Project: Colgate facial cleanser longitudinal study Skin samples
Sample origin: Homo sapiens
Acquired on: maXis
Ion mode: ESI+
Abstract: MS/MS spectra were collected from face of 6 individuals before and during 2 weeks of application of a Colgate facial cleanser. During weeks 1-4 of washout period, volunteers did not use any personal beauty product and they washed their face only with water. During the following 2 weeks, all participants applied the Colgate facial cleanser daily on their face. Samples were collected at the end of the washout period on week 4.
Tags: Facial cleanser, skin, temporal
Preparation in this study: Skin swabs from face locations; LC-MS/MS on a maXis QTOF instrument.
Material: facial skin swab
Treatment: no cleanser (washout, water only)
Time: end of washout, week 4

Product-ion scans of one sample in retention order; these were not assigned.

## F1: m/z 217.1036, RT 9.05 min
93.069;12
114.093;12
217.106;100

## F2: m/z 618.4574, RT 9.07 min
99.080;10
101.097;8
115.077;8
115.112;53
117.090;100
118.097;17
173.154;80
174.159;16
175.132;62
176.140;11
231.194;15
233.175;59
269.936;7
291.222;17
349.262;11
350.260;7
407.299;12
426.320;6
465.337;7
477.992;9
540.001;8
616.467;7

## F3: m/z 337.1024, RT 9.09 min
94.073;6
156.139;6
163.146;9
165.161;4
181.084;7
203.130;7
264.169;6
267.158;6
279.153;6
291.154;5
294.208;6
319.179;6
321.323;8
335.183;18
335.217;12
337.105;100

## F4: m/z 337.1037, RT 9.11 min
114.088;3
116.026;2
123.044;3
201.194;3
207.134;2
263.162;4
264.173;4
265.101;4
275.002;3
277.156;2
278.189;2
287.071;2
297.077;2
303.276;3
303.303;3
311.136;2
319.299;3
321.306;2
335.141;5
335.191;4
335.220;2
337.104;100

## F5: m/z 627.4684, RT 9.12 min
81.032;6
101.096;7
115.074;6
115.111;43
117.090;27
173.153;100
174.156;12
175.132;24
185.133;6
214.155;13
231.195;27
233.173;27
243.175;12
249.206;5
272.196;5
291.220;6
347.280;5
371.240;6
407.302;5
429.284;8
485.345;5

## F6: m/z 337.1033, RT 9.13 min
124.041;4
137.062;3
149.130;5
180.069;4
189.123;3
195.122;3
197.119;3
223.059;4
234.121;3
254.244;4
255.166;4
279.112;4
299.244;3
303.229;4
319.126;3
321.320;5
335.116;3
335.219;13
335.255;4
335.283;3
335.330;4
337.102;100

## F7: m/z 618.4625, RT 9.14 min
101.094;14
115.073;17
115.112;65
117.091;93
173.154;100
175.132;60
189.111;11
205.153;12
208.964;12
227.925;11
233.177;45
246.921;20
269.935;17
274.933;25
291.209;22
367.269;15
407.305;16
455.991;12
475.990;20
477.986;15
539.997;19
616.465;12

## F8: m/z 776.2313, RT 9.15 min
223.063;35
281.052;15
285.010;20
298.084;12
299.062;45
355.070;61
356.070;19
357.064;16
359.026;19
360.031;15
371.102;100
372.099;25
373.094;16
429.092;15
430.087;11
445.119;30
446.120;23
503.106;19
519.134;11
693.993;74
695.002;16
736.049;22

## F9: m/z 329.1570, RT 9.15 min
111.086;15
127.072;7
157.107;17
195.102;11
197.072;3
212.027;6
237.107;12
256.121;14
270.182;14
284.158;17
291.196;10
300.106;4
307.212;9
327.192;9
329.157;100

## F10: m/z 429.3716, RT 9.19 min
148.126;50
161.133;56
163.073;55
163.113;100
165.095;89
174.117;70
187.145;55
191.103;51
203.128;66
203.152;72
228.182;53
253.174;52
296.160;53
301.246;41
307.153;51
351.182;87
367.039;48
375.255;38
409.182;73
427.247;38
427.304;68
427.400;42

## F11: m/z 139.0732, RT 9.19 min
138.055;11
138.093;18
138.130;17
139.049;18
139.074;100
139.107;15

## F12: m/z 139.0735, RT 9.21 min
122.057;16
139.074;100

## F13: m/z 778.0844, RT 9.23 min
225.927;5
256.970;4
317.936;6
521.971;4
541.964;4
561.976;9
693.992;100
694.995;15
736.043;17
778.085;30

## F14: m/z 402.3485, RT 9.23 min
95.086;13
97.064;3
109.063;11
111.085;26
137.056;27
161.077;14
171.137;15
177.091;25
191.102;24
206.131;18
213.066;17
213.183;10
272.212;19
294.177;12
300.162;17
313.069;5
319.270;11
363.207;15
373.920;10
399.251;6
400.252;14
402.349;100

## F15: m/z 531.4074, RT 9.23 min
97.099;17
105.001;40
106.002;11
111.115;25
115.138;12
123.011;15
125.131;11
158.910;9
165.093;15
193.122;11
235.177;11
241.215;23
245.170;10
250.255;15
273.186;31
291.195;19
345.212;26
346.210;14
346.238;12
347.205;15
529.257;12
531.413;100

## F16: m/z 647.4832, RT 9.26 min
99.080;4
101.096;9
115.076;12
115.111;64
117.090;74
118.096;7
159.139;4
173.153;100
174.154;11
175.132;79
176.134;7
231.196;10
233.173;40
234.179;9
291.217;25
292.225;4
349.259;13

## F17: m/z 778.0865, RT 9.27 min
297.928;5
315.941;8
317.934;6
409.949;5
429.958;7
449.954;5
469.958;4
561.976;17
579.982;5
693.992;100
695.000;17
736.039;31
737.042;7
778.086;33

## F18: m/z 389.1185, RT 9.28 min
127.083;10
159.119;9
164.118;9
167.109;11
223.060;22
225.066;14
249.141;8
291.189;10
298.049;12
298.077;14
299.058;10
313.075;12
316.051;18
342.184;8
344.049;11
345.062;8
355.074;8
359.077;15
372.277;9
374.086;12
387.193;18
389.121;100

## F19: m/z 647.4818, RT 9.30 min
101.097;6
115.074;9
115.111;67
117.090;100
118.093;7
173.116;4
173.153;77
174.153;12
175.132;64
176.133;5
231.160;4
231.192;8
233.173;56
291.216;26
349.254;10
407.304;8
465.336;7

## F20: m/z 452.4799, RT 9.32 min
124.083;7
139.147;10
163.111;7
175.009;5
175.137;6
187.045;5
193.118;6
200.198;7
249.171;4
267.123;7
277.143;6
279.120;5
307.187;5
360.256;4
369.352;5
405.379;3
414.310;6
433.403;4
449.182;4
450.051;5
450.428;7
452.481;100

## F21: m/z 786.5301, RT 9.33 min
101.061;9
115.078;9
117.091;17
124.086;100
125.092;10
175.133;12
193.080;7
195.104;9
255.238;9
303.171;8
327.086;26
439.211;13
440.210;8
495.261;37
496.267;21
551.317;15
553.332;7
607.394;39
608.393;18
663.450;76
664.463;46
665.471;12

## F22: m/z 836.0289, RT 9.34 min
87.045;50
101.057;31
101.095;33
115.112;55
170.081;28
173.153;97
175.134;62
203.141;29
227.923;37
233.173;61
261.168;60
291.223;37
295.267;36
307.259;41
329.996;43
370.288;34
428.295;37
430.280;30
451.961;29
559.395;32
807.991;100
808.029;68

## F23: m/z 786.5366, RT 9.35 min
115.076;5
117.089;4
123.091;6
124.086;100
125.087;6
327.075;4
383.140;8
439.202;5
495.268;17
496.266;4
551.331;19
552.338;10
553.333;4
607.392;10
663.455;35
664.457;16
786.537;8

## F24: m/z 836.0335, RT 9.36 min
103.077;14
117.099;16
131.031;13
175.131;18
203.126;26
231.190;15
233.176;22
248.925;12
255.228;12
256.962;13
261.171;15
300.062;14
311.211;15
367.265;13
407.295;17
471.949;12
501.336;12
655.991;12
662.451;12
675.977;20
808.010;65
836.023;100

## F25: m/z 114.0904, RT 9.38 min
95.049;10
114.090;100

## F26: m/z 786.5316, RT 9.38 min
99.043;6
117.091;12
123.094;8
124.086;100
125.080;6
149.099;7
215.165;5
279.227;6
307.222;5
327.077;8
329.087;5
383.133;6
439.204;23
495.266;29
496.280;8
551.336;20
607.385;14
608.385;10
663.456;58
664.457;33
665.460;5
786.542;17

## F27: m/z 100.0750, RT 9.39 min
100.076;100

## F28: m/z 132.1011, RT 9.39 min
121.960;14
132.103;100

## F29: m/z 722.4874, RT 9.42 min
102.064;7
122.109;8
157.128;10
173.153;7
175.135;12
193.182;8
297.276;11
327.074;19
351.228;9
383.139;44
439.199;50
440.207;12
441.216;9
495.263;63
496.266;14
551.330;44
552.337;11
607.390;46
608.391;14
663.451;100
664.454;46
665.466;21

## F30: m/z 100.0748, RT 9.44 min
99.058;20
100.076;100
100.111;29

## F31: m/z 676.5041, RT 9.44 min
99.080;17
101.096;9
115.075;24
115.111;79
116.113;8
117.090;100
118.094;6
173.115;7
173.153;86
174.157;19
175.132;98
176.132;7
217.181;6
231.157;5
231.195;24
232.199;9
233.174;50
234.175;7
291.216;24
349.257;12
407.310;7
425.311;5

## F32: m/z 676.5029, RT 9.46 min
115.074;14
115.110;75
116.116;4
117.090;95
159.141;4
173.153;100
174.154;7
175.132;85
176.137;11
231.199;17
233.173;62
251.186;4
291.215;21
309.229;4
349.262;11
350.262;5
367.283;5
407.302;10
465.340;7
523.385;6
581.430;4

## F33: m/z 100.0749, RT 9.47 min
99.046;18
100.077;66
100.113;100

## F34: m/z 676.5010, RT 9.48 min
99.080;4
101.095;10
115.075;9
115.111;56
116.114;5
117.091;65
173.119;4
173.153;100
174.157;9
175.132;62
176.139;5
231.193;10
233.174;52
234.175;4
291.216;17
349.259;16
407.299;6
465.339;6

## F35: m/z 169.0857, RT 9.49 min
109.060;19
111.042;10
123.122;23
127.072;8
169.084;100

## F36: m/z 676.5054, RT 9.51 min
99.080;6
101.096;14
115.075;12
115.111;77
116.115;6
117.091;86
173.153;100
174.155;12
175.133;70
176.136;10
231.196;20
233.174;54
234.177;7
289.238;4
291.217;21
349.262;11
407.300;8

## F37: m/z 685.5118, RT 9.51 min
101.094;4
115.075;7
115.111;49
117.091;36
157.123;4
159.140;4
173.153;100
174.159;6
175.132;32
176.135;7
214.152;6
231.196;26
233.175;28
234.177;5
243.176;8
272.195;5
289.237;5
291.214;14
347.280;5
349.259;9
407.303;7

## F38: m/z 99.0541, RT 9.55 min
87.694;12
99.052;100

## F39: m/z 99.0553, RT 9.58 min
80.941;12
99.057;100

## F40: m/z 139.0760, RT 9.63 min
121.038;21
139.076;100

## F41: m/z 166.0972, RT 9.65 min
165.109;15
166.067;13
166.096;100
166.202;7

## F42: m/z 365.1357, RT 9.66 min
95.084;41
97.064;76
101.056;28
149.022;58
175.105;32
207.091;58
265.136;38
265.174;98
267.945;14
291.218;100
307.220;42
317.182;41
347.169;44
349.261;45
363.174;55
363.301;56

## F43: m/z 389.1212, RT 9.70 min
85.026;7
167.029;11
181.157;9
195.121;8
208.138;7
215.082;7
221.119;8
223.064;14
298.046;5
309.230;7
313.073;26
329.129;6
331.078;23
341.196;10
348.172;5
355.062;7
356.081;7
359.072;11
374.107;14
387.194;19
387.257;6
389.127;100

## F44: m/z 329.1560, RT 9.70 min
95.045;18
171.020;18
171.094;18
189.126;13
191.177;15
207.174;18
235.171;22
246.885;21
255.127;16
268.267;14
271.062;9
286.296;9
305.186;17
307.212;23
327.058;10
327.146;16
327.211;18
327.257;9
329.159;100

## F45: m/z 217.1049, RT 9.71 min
179.944;5
180.138;24
217.105;100

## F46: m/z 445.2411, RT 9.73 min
101.055;17
115.066;10
132.098;12
179.116;15
181.088;17
183.211;24
195.059;18
195.139;14
200.124;12
209.114;17
237.106;15
299.163;12
331.170;14
332.107;10
371.166;13
391.162;10
399.238;11
429.079;15
443.211;9
443.269;13
443.322;17
445.239;100

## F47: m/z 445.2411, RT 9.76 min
98.063;12
128.068;15
132.104;15
149.058;14
197.118;11
199.091;13
205.108;12
215.119;15
236.134;17
237.147;15
251.118;11
259.118;12
276.133;11
280.169;18
360.022;14
367.203;16
399.236;16
409.231;12
429.082;15
443.287;19
443.326;22
445.240;100

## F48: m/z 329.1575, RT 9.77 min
123.081;20
147.111;17
159.046;10
165.091;8
170.071;11
185.063;11
194.031;8
197.060;11
199.113;12
229.120;11
235.904;10
239.106;17
239.234;16
255.124;13
283.165;14
307.913;11
310.206;11
311.173;13
327.131;8
327.168;8
327.241;10
329.154;100

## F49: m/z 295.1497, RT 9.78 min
101.060;57
123.044;65
154.050;86
169.072;43
179.077;32
235.143;57
237.142;38
238.109;60
259.170;100
277.117;67
293.125;61
293.174;23

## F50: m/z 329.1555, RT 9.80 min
98.069;12
101.057;7
109.060;9
137.058;11
189.147;12
197.079;12
201.074;13
203.143;13
233.153;11
237.120;14
239.089;8
239.111;12
244.161;12
282.273;19
286.143;10
289.129;14
289.994;9
293.204;10
307.230;12
327.145;14
327.173;23
329.157;100

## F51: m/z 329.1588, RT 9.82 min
101.072;3
101.091;8
101.141;4
106.048;8
111.079;16
121.097;11
123.044;14
123.080;8
153.087;9
181.086;10
195.953;3
245.151;3
251.134;7
253.003;10
255.126;4
269.177;7
306.937;11
307.209;6
329.154;100

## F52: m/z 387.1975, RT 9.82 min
97.099;15
99.045;20
151.122;14
156.104;14
187.150;17
221.074;12
223.062;12
253.146;12
256.102;15
271.061;13
271.112;17
281.060;14
294.201;15
299.059;14
323.943;16
341.189;24
359.088;28
363.060;12
385.189;13
385.220;21
385.250;17
387.196;100

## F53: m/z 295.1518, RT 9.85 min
93.070;29
123.040;18
179.066;24
215.016;5
217.132;23
231.214;27
249.150;44
254.246;23
293.139;9
293.172;20
295.154;100

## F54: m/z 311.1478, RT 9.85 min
97.066;71
111.079;47
123.114;47
127.109;51
137.096;48
143.029;49
157.120;53
171.100;54
183.064;57
228.175;47
228.233;57
233.150;71
237.185;49
244.048;53
249.211;48
251.120;60
253.114;100
271.286;52
275.269;63
294.285;51
309.136;93
309.182;63

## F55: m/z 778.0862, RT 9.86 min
115.113;6
225.930;7
249.896;9
317.941;8
337.953;11
381.196;7
407.216;9
437.205;7
443.289;7
445.834;7
449.954;7
461.005;7
480.000;9
541.968;15
561.972;9
562.979;6
693.992;100
695.005;19
697.010;7
736.039;26
775.624;7
778.087;24

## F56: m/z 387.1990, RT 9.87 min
115.073;31
124.045;9
157.034;9
177.092;8
179.106;13
187.100;6
189.133;11
197.118;8
198.085;10
207.136;7
255.119;14
293.097;6
321.154;7
330.151;6
336.196;7
347.210;9
359.069;15
360.893;8
385.183;37
385.231;13
385.299;9
387.198;100

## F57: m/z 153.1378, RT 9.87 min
134.082;22
153.139;100

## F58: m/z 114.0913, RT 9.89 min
95.047;13
114.093;100

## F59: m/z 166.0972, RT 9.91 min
120.086;7
124.086;21
125.082;10
148.088;14
149.068;5
166.099;100

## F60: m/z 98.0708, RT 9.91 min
80.938;15
98.071;100
